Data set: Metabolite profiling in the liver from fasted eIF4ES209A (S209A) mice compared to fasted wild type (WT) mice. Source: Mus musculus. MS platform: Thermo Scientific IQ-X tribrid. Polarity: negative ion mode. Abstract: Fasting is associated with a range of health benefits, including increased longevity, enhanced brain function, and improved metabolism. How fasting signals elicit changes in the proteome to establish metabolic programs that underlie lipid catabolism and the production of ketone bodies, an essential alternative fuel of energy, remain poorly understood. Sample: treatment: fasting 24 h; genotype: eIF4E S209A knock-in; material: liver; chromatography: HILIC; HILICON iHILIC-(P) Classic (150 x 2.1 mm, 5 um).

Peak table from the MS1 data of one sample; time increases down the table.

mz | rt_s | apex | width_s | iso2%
349.238 | 115 | 2.8e4 | 12 | -
249.186 | 115 | 2.6e4 | 6 | -
137.001 | 115 | 1.9e4 | 10 | -
228.124 | 115 | 1.7e4 | 6 | -
227.202 | 116 | 1.2e5 | 9 | -
339.078 | 116 | 1.2e5 | 7 | -
546.285 | 116 | 1.0e5 | 10 | -
578.309 | 116 | 9.9e4 | 9 | -
185.082 | 116 | 9.6e4 | 7 | -
521.336 | 116 | 9.6e4 | 9 | -
132.868 | 116 | 9.1e4 | 16 | -
468.249 | 116 | 6.1e4 | 9 | -
554.346 | 116 | 5.0e4 | 10 | -
419.257 | 116 | 4.5e4 | 9 | -
139.084 | 116 | 4.2e4 | 9 | -
102.309 | 116 | 3.4e4 | 7 | -
272.639 | 116 | 3.4e4 | 7 | -
538.315 | 116 | 3.0e4 | 7 | -
421.236 | 116 | 3.0e4 | 7 | -
354.247 | 116 | 2.9e4 | 7 | -
134.084 | 116 | 2.8e4 | 12 | -
900.596 | 116 | 2.8e4 | 6 | -
102.311 | 116 | 2.5e4 | 7 | -
349.202 | 116 | 2.4e4 | 6 | -
478.317 | 116 | 1.9e4 | 6 | -
225.186 | 118 | 1.0e5 | 7 | -
279.160 | 118 | 9.0e4 | 7 | -
431.218 | 118 | 6.3e4 | 10 | -
227.129 | 118 | 5.4e4 | 6 | -
311.186 | 118 | 5.1e4 | 7 | -
139.076 | 118 | 4.6e4 | 7 | -
269.176 | 118 | 4.4e4 | 15 | -
902.552 | 118 | 4.4e4 | 7 | -
136.863 | 118 | 2.9e4 | 14 | -
271.076 | 118 | 2.8e4 | 6 | -
401.218 | 118 | 2.7e4 | 6 | -
403.249 | 118 | 2.2e4 | 7 | -
155.090 | 118 | 2.2e4 | 6 | -
239.092 | 118 | 1.7e4 | 25 | -
264.138 | 119 | 1.2e5 | 7 | -
542.309 | 119 | 1.0e5 | 7 | -
395.220 | 119 | 6.2e4 | 7 | -
223.170 | 119 | 6.0e4 | 7 | -
661.387 | 119 | 5.1e4 | 12 | -
465.322 | 119 | 4.7e4 | 16 | -
535.315 | 119 | 4.6e4 | 7 | -
902.612 | 119 | 4.1e4 | 12 | -
542.346 | 119 | 3.2e4 | 7 | -
155.035 | 119 | 2.6e4 | 88 | -
180.578 | 119 | 2.4e4 | 13 | -
362.164 | 119 | 2.1e4 | 10 | -
145.062 | 119 | 1.3e4 | 9 | -
345.207 | 121 | 9.3e4 | 7 | -
237.091 | 121 | 7.2e4 | 10 | -
126.002 | 121 | 6.2e4 | 7 | -
381.204 | 121 | 5.1e4 | 10 | -
217.065 | 121 | 3.9e4 | 6 | -
83.991 | 121 | 2.6e4 | 6 | -
529.283 | 121 | 2.3e4 | 6 | -
295.228 | 121 | 2.2e4 | 13 | -
128.586 | 122 | 9.8e4 | 7 | -
228.010 | 122 | 8.8e4 | 9 | -
528.294 | 122 | 6.1e4 | 9 | -
241.119 | 122 | 4.5e4 | 6 | -
377.197 | 122 | 3.1e4 | 13 | -
299.186 | 122 | 3.0e4 | 12 | -
199.170 | 124 | 7.9e4 | 10 | -
143.071 | 124 | 5.0e4 | 20 | -
316.159 | 124 | 4.8e4 | 7 | -
200.093 | 124 | 3.5e4 | 9 | -
135.045 | 124 | 3.1e4 | 7 | -
329.649 | 124 | 2.8e4 | 9 | -
98.061 | 124 | 2.3e4 | 12 | -
799.560 | 124 | 1.4e4 | 23 | -
892.570 | 124 | 1.4e4 | 27 | -
766.538 | 124 | 1.3e4 | 6 | -
714.508 | 124 | 1.1e4 | 38 | -
697.481 | 124 | 1.0e4 | 26 | -
315.096 | 125 | 8.7e4 | 7 | -
340.118 | 125 | 8.6e4 | 6 | -
92.022 | 125 | 4.9e4 | 9 | -
197.155 | 125 | 4.2e4 | 7 | -
528.264 | 125 | 3.6e4 | 26 | -
269.212 | 125 | 2.7e4 | 9 | -
271.228 | 125 | 2.7e4 | 10 | -
330.168 | 125 | 1.7e4 | 6 | -
445.208 | 125 | 1.2e4 | 6 | -
267.160 | 127 | 8.9e4 | 7 | -
464.302 | 127 | 7.5e4 | 7 | -
133.076 | 127 | 6.6e4 | 6 | -
151.040 | 127 | 4.4e4 | 10 | -
391.209 | 127 | 3.6e4 | 7 | -
422.718 | 127 | 3.4e4 | 7 | -
202.054 | 127 | 3.2e4 | 6 | -
153.067 | 127 | 3.1e4 | 6 | -
291.125 | 127 | 2.8e4 | 9 | -
234.081 | 127 | 2.5e4 | 6 | -
425.231 | 127 | 2.4e4 | 6 | -
704.384 | 127 | 2.4e4 | 6 | -
449.231 | 127 | 2.4e4 | 7 | -
684.886 | 127 | 1.7e4 | 7 | -
111.938 | 127 | 1.2e4 | 7 | -
201.095 | 128 | 1.3e5 | 6 | -
210.008 | 128 | 1.2e5 | 6 | -
101.024 | 128 | 9.3e4 | 9 | -
174.023 | 128 | 8.7e4 | 6 | -
171.139 | 128 | 8.7e4 | 7 | -
676.348 | 128 | 8.3e4 | 7 | -
250.157 | 128 | 7.2e4 | 9 | -
218.049 | 128 | 6.1e4 | 6 | -
330.138 | 128 | 6.0e4 | 7 | -
260.150 | 128 | 4.7e4 | 7 | -
162.023 | 128 | 3.7e4 | 9 | -
485.327 | 128 | 3.2e4 | 7 | -
167.071 | 128 | 2.1e4 | 9 | -
337.670 | 128 | 2.0e4 | 6 | -
482.254 | 128 | 1.9e4 | 9 | -
379.140 | 128 | 1.9e4 | 9 | -
116.072 | 128 | 1.8e4 | 86 | -
141.056 | 128 | 9.6e3 | 34 | -
393.265 | 130 | 1.2e5 | 6 | -
190.426 | 130 | 1.2e5 | 4 | -
227.140 | 130 | 1.1e5 | 9 | -
423.275 | 130 | 1.0e5 | 10 | -
202.108 | 130 | 1.0e5 | 9 | -
265.119 | 130 | 9.6e4 | 6 | -
129.056 | 130 | 9.4e4 | 9 | -
170.082 | 130 | 8.6e4 | 6 | -
169.018 | 130 | 6.7e4 | 6 | -
221.093 | 130 | 5.5e4 | 4 | -
116.035 | 130 | 5.3e4 | 8 | -
241.072 | 130 | 5.2e4 | 9 | -
297.171 | 130 | 5.1e4 | 7 | -
258.135 | 130 | 4.5e4 | 4 | -
215.002 | 130 | 3.8e4 | 6 | -
273.091 | 130 | 3.6e4 | 9 | -
349.202 | 130 | 3.4e4 | 6 | -
194.049 | 130 | 3.1e4 | 4 | -
215.092 | 130 | 2.9e4 | 8 | -
265.146 | 130 | 2.7e4 | 7 | -
467.338 | 130 | 2.6e4 | 8 | -
223.108 | 130 | 2.6e4 | 6 | -
421.259 | 130 | 2.4e4 | 16 | -
173.082 | 130 | 2.1e4 | 9 | -
111.045 | 130 | 1.8e4 | 41 | -
233.155 | 130 | 1.4e4 | 11 | -
126.069 | 131 | 1.1e5 | 5 | -
143.035 | 131 | 1.1e5 | 35 | -
381.228 | 131 | 1.0e5 | 8 | -
273.171 | 131 | 7.4e4 | 6 | -
306.076 | 131 | 7.0e4 | 9 | -
227.104 | 131 | 6.6e4 | 5 | -
303.146 | 131 | 5.6e4 | 5 | -
272.169 | 131 | 5.4e4 | 5 | -
186.114 | 131 | 5.4e4 | 6 | -
245.093 | 131 | 5.1e4 | 5 | -
378.241 | 131 | 5.0e4 | 5 | -
648.317 | 131 | 4.5e4 | 6 | -
230.103 | 131 | 4.5e4 | 6 | -
285.171 | 131 | 4.4e4 | 6 | -
107.923 | 131 | 4.0e4 | 10 | -
148.040 | 131 | 3.6e4 | 6 | -
126.056 | 131 | 3.6e4 | 5 | -
147.066 | 131 | 2.7e4 | 34 | -
125.024 | 131 | 2.4e4 | 19 | -
608.301 | 131 | 2.2e4 | 6 | -
357.089 | 131 | 1.9e4 | 5 | -
135.895 | 131 | 1.7e4 | 9 | -
446.196 | 131 | 1.7e4 | 6 | -
845.573 | 131 | 1.7e4 | 32 | -
193.035 | 131 | 1.4e4 | 5 | -
117.929 | 131 | 1.1e4 | 78 | -
155.108 | 131 | 9.9e3 | 22 | -
143.108 | 133 | 6.0e4 | 9 | -
177.023 | 133 | 2.4e4 | 20 | -
241.145 | 133 | 2.2e4 | 8 | -
272.136 | 133 | 1.6e4 | 12 | -
788.524 | 133 | 1.4e4 | 31 | -
175.061 | 134 | 4.1e4 | 8 | -
292.130 | 134 | 1.6e4 | 8 | -
128.072 | 134 | 8.7e3 | 66 | -
136.863 | 134 | 8.5e3 | 26 | -
821.571 | 136 | 8.6e3 | 25 | -
297.615 | 137 | 3.1e4 | 16 | -
227.056 | 137 | 2.6e4 | 6 | -
318.113 | 137 | 1.1e4 | 8 | -
201.040 | 137 | 1.1e4 | 9 | -
553.235 | 137 | 8.9e3 | 11 | -
756.554 | 137 | 8.5e3 | 20 | -
894.585 | 137 | 8.0e3 | 26 | -
847.590 | 137 | 7.8e3 | 27 | -
148.906 | 139 | 8.7e4 | 8 | -
594.241 | 139 | 6.7e4 | 14 | 8
162.903 | 139 | 3.0e4 | 8 | -
178.880 | 139 | 2.4e4 | 6 | -
235.841 | 139 | 1.2e4 | 8 | -
301.154 | 140 | 8.5e3 | 30 | -
199.997 | 143 | 9.8e4 | 14 | -
279.995 | 143 | 1.9e4 | 9 | -
271.155 | 143 | 1.6e4 | 14 | -
200.994 | 143 | 8.1e3 | 9 | -
205.035 | 143 | 8.1e3 | 9 | -
136.991 | 145 | 4.9e4 | 9 | -
149.036 | 148 | 8.4e4 | 9 | -
122.038 | 148 | 2.9e4 | 9 | -
81.046 | 148 | 1.1e4 | 20 | -
253.145 | 150 | 3.4e4 | 14 | -
126.069 | 150 | 2.0e4 | 12 | -
121.037 | 150 | 1.9e4 | 8 | -
296.082 | 150 | 1.3e4 | 16 | -
238.075 | 150 | 9.3e3 | 20 | -
187.080 | 150 | 9.2e3 | 11 | -
187.109 | 151 | 1.2e5 | 12 | -
302.143 | 151 | 3.7e4 | 11 | -
300.652 | 151 | 2.7e4 | 31 | -
339.088 | 151 | 2.1e4 | 16 | -
308.099 | 151 | 1.0e4 | 11 | -
389.182 | 151 | 9.2e3 | 16 | -
94.001 | 151 | 8.7e3 | 66 | -
209.093 | 151 | 8.7e3 | 9 | -
93.046 | 153 | 3.2e4 | 11 | -
249.091 | 153 | 1.5e4 | 12 | -
223.076 | 153 | 1.3e4 | 12 | -
164.986 | 153 | 9.9e3 | 8 | -
125.036 | 154 | 5.9e4 | 20 | -
145.087 | 154 | 2.7e4 | 12 | -
210.044 | 154 | 2.6e4 | 12 | -
257.078 | 154 | 1.8e4 | 11 | -
221.046 | 154 | 1.3e4 | 16 | -
133.029 | 154 | 8.8e3 | 12 | -
241.083 | 156 | 7.1e4 | 11 | -
100.023 | 156 | 6.4e4 | 12 | -
144.012 | 156 | 4.1e4 | 12 | -
203.035 | 156 | 3.2e4 | 14 | -
187.040 | 156 | 2.3e4 | 14 | -
204.034 | 156 | 2.1e4 | 13 | -
159.030 | 156 | 2.1e4 | 11 | -
277.060 | 156 | 1.1e4 | 9 | -
273.171 | 156 | 1.1e4 | 11 | -
158.046 | 156 | 1.0e4 | 20 | -
189.056 | 156 | 8.7e3 | 11 | -
103.044 | 157 | 7.4e4 | 9 | -
103.037 | 157 | 2.7e4 | 9 | -
173.093 | 159 | 2.4e4 | 14 | -
292.130 | 159 | 1.8e4 | 14 | -
215.073 | 159 | 1.5e4 | 8 | -
136.040 | 159 | 1.3e4 | 14 | -
139.051 | 159 | 7.5e3 | 23 | -
191.083 | 161 | 4.6e4 | 13 | -
103.004 | 161 | 3.5e4 | 9 | -
84.045 | 161 | 2.9e4 | 9 | -
219.081 | 161 | 2.2e4 | 9 | -
138.056 | 161 | 1.9e4 | 16 | -
222.044 | 161 | 1.8e4 | 13 | -
498.192 | 161 | 9.2e3 | 8 | -
175.098 | 161 | 8.8e3 | 14 | -
208.029 | 162 | 8.7e4 | 16 | -
188.093 | 162 | 6.7e4 | 16 | -
155.002 | 162 | 2.3e4 | 9 | -
124.007 | 162 | 1.6e4 | 16 | -
318.113 | 162 | 1.5e4 | 8 | -
213.125 | 162 | 1.5e4 | 23 | -
158.028 | 162 | 8.9e3 | 9 | -
261.088 | 162 | 8.5e3 | 9 | -
559.276 | 162 | 8.4e3 | 8 | -
204.067 | 164 | 9.0e4 | 9 | -
84.951 | 164 | 6.5e4 | 8 | -
233.103 | 164 | 2.7e4 | 9 | -
97.029 | 164 | 2.7e4 | 11 | -
71.050 | 164 | 1.9e4 | 8 | -
234.081 | 164 | 1.7e4 | 17 | -
251.129 | 164 | 1.6e4 | 9 | -
107.923 | 164 | 9.8e3 | 34 | -
246.153 | 164 | 9.8e3 | 13 | -
417.119 | 164 | 8.5e3 | 8 | -
272.136 | 164 | 8.4e3 | 9 | -
300.136 | 164 | 8.1e3 | 11 | -
192.034 | 165 | 8.2e4 | 11 | -
229.119 | 165 | 5.3e4 | 9 | -
72.993 | 165 | 5.3e4 | 8 | -
114.056 | 165 | 2.7e4 | 13 | -
100.004 | 165 | 2.6e4 | 9 | -
167.046 | 165 | 1.6e4 | 14 | -
163.061 | 165 | 1.2e4 | 16 | -
355.199 | 165 | 1.1e4 | 19 | -
185.013 | 165 | 9.4e3 | 6 | -
375.166 | 165 | 8.0e3 | 20 | -
220.065 | 167 | 2.5e4 | 11 | -
215.104 | 167 | 2.2e4 | 9 | -
195.033 | 167 | 1.6e4 | 9 | -
297.062 | 167 | 1.2e4 | 9 | -
191.013 | 167 | 1.1e4 | 6 | -
213.012 | 167 | 9.1e3 | 11 | -
245.114 | 167 | 8.7e3 | 8 | -
140.072 | 168 | 7.0e4 | 88 | -
272.125 | 168 | 6.1e4 | 11 | -
113.024 | 168 | 3.5e4 | 17 | -
102.038 | 168 | 1.3e4 | 9 | -
335.135 | 168 | 1.2e4 | 14 | -
210.088 | 168 | 9.6e3 | 8 | -
133.051 | 168 | 9.0e3 | 9 | -
291.085 | 170 | 8.3e4 | 9 | -
267.146 | 170 | 6.4e4 | 14 | -
86.025 | 170 | 6.0e4 | 20 | -
146.028 | 170 | 5.1e4 | 9 | -
201.088 | 170 | 3.4e4 | 9 | -
284.056 | 170 | 3.2e4 | 9 | -
135.044 | 170 | 3.1e4 | 11 | -
128.983 | 170 | 2.5e4 | 8 | -
168.067 | 170 | 2.1e4 | 9 | -
230.103 | 170 | 1.8e4 | 11 | -
459.167 | 170 | 1.8e4 | 11 | -
404.193 | 170 | 1.7e4 | 11 | -
270.061 | 170 | 1.7e4 | 11 | -
175.025 | 170 | 1.6e4 | 13 | -
179.035 | 170 | 1.6e4 | 9 | -
278.115 | 170 | 1.6e4 | 13 | -
167.979 | 170 | 1.4e4 | 6 | -
286.053 | 170 | 1.0e4 | 6 | -
189.040 | 170 | 9.7e3 | 66 | -
194.906 | 170 | 9.2e3 | 30 | -
170.997 | 172 | 4.8e4 | 28 | -
99.045 | 172 | 3.8e4 | 12 | -
114.020 | 172 | 2.8e4 | 101 | -
221.093 | 172 | 2.7e4 | 11 | -
153.019 | 172 | 1.6e4 | 9 | -
497.165 | 172 | 1.6e4 | 8 | -
108.045 | 172 | 1.3e4 | 14 | -
160.007 | 172 | 1.2e4 | 19 | -
236.023 | 172 | 1.1e4 | 8 | -
616.223 | 172 | 1.0e4 | 9 | -
135.074 | 172 | 9.5e3 | 12 | -
218.013 | 172 | 8.1e3 | 6 | -
207.139 | 172 | 7.8e3 | 14 | -
594.241 | 173 | 1.2e5 | 14 | 11
174.077 | 173 | 1.1e5 | 11 | -
297.615 | 173 | 4.7e4 | 14 | -
246.044 | 173 | 3.1e4 | 9 | -
116.035 | 173 | 3.1e4 | 16 | -
168.999 | 173 | 2.5e4 | 9 | -
126.056 | 173 | 2.4e4 | 14 | -
225.150 | 173 | 2.2e4 | 12 | -
120.997 | 173 | 2.2e4 | 9 | -
172.062 | 173 | 2.1e4 | 20 | -
274.093 | 173 | 1.8e4 | 12 | -
261.055 | 173 | 1.5e4 | 22 | -
334.133 | 173 | 1.5e4 | 14 | -
98.061 | 173 | 1.2e4 | 11 | -
80.051 | 173 | 9.4e3 | 9 | -
216.088 | 173 | 9.2e3 | 20 | -
299.150 | 173 | 8.7e3 | 11 | -
805.329 | 173 | 8.0e3 | 8 | -
160.044 | 173 | 7.8e3 | 8 | -
558.274 | 173 | 7.5e3 | 12 | -
114.069 | 175 | 8.0e4 | 11 | -
207.994 | 175 | 5.5e4 | 12 | -
180.034 | 175 | 5.0e4 | 17 | -
96.045 | 175 | 1.7e4 | 12 | -
114.570 | 175 | 1.2e4 | 11 | -
274.120 | 175 | 9.0e3 | 12 | -
304.097 | 176 | 1.2e5 | 14 | 4
288.929 | 176 | 1.3e4 | 9 | -
395.208 | 176 | 1.2e4 | 38 | -
188.056 | 178 | 5.9e4 | 11 | -
160.061 | 178 | 5.0e4 | 12 | -
189.004 | 178 | 3.5e4 | 9 | -
161.009 | 178 | 1.6e4 | 11 | -
85.066 | 178 | 1.1e4 | 9 | -
302.136 | 179 | 3.3e4 | 15 | -
151.007 | 179 | 1.8e4 | 9 | -
117.056 | 181 | 6.4e4 | 15 | -
213.088 | 181 | 1.2e4 | 14 | -
243.098 | 184 | 2.9e4 | 14 | -
96.970 | 186 | 9.8e4 | 112 | -
271.155 | 186 | 8.4e4 | 11 | -
239.140 | 186 | 8.4e4 | 17 | -
224.166 | 186 | 7.7e4 | 21 | -
157.051 | 186 | 6.2e4 | 97 | -
173.045 | 186 | 5.6e4 | 32 | -
96.009 | 186 | 5.6e4 | 40 | -
293.078 | 186 | 5.4e4 | 12 | -
161.046 | 186 | 5.3e4 | 38 | -
212.075 | 186 | 5.0e4 | 26 | -
184.061 | 186 | 4.9e4 | 32 | -
215.056 | 186 | 4.5e4 | 37 | -
309.171 | 186 | 4.2e4 | 13 | -
377.142 | 186 | 4.0e4 | 23 | -
156.066 | 186 | 3.8e4 | 12 | -
144.030 | 186 | 3.7e4 | 9 | -
147.030 | 186 | 3.7e4 | 65 | -
206.047 | 186 | 3.6e4 | 23 | -
135.030 | 186 | 3.5e4 | 59 | -
216.015 | 186 | 3.5e4 | 10 | -
308.187 | 186 | 3.5e4 | 15 | -
103.999 | 186 | 3.3e4 | 37 | -
288.127 | 186 | 3.1e4 | 14 | -
111.000 | 186 | 2.8e4 | 23 | -
122.976 | 186 | 2.7e4 | 35 | -
82.030 | 186 | 2.7e4 | 35 | -
282.098 | 186 | 2.7e4 | 28 | -
